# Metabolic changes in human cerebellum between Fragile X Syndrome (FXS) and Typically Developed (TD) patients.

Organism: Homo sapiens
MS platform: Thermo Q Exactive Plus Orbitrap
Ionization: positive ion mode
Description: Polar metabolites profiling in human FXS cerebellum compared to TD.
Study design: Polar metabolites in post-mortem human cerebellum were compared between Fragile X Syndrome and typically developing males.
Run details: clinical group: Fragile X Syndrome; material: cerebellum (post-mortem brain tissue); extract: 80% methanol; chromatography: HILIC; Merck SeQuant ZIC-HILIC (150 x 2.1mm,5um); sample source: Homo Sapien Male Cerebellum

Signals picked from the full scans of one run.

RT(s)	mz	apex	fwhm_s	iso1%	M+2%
496	709.490	3.6e4	29	-	-
496	157.097	3.4e4	39	-	-
496	98.985	3.1e4	9	-	-
496	316.982	2.1e4	9	-	-
497	131.047	1.8e5	14	-	-
497	108.012	7.1e4	12	-	-
497	349.992	6.6e4	15	-	-
497	419.087	6.4e4	9	-	-
497	245.020	6.2e4	17	-	-
497	441.069	5.6e4	12	-	-
497	351.060	4.6e4	9	-	-
497	85.042	4.5e4	9	-	-
497	210.197	4.2e4	82	-	-
497	484.107	3.9e4	10	-	-
497	351.987	3.7e4	10	-	-
497	420.331	3.7e4	90	-	-
497	420.014	3.5e4	9	-	-
497	127.021	3.2e4	7	-	-
497	336.310	2.2e4	13	-	-
499	167.048	1.3e5	13	-	-
499	246.018	1.1e5	16	-	-
499	262.176	1.1e5	10	-	-
499	111.021	9.9e4	41	-	-
499	522.120	9.8e4	6	-	-
499	147.019	7.3e4	14	-	-
499	158.165	6.8e4	41	-	-
499	544.102	5.5e4	9	-	-
499	143.049	5.4e4	12	-	-
499	189.123	5.3e4	20	-	-
499	85.029	5.0e4	13	-	-
499	105.045	4.3e4	15	-	-
499	392.287	4.1e4	26	-	-
499	368.425	3.8e4	25	-	-
499	128.082	3.5e4	15	-	-
499	166.086	3.3e4	22	-	-
499	173.092	3.3e4	10	-	-
499	136.062	3.1e4	7	-	-
499	180.102	3.1e4	10	-	-
499	241.180	3.1e4	28	-	-
500	664.116	1.8e5	16	-	-
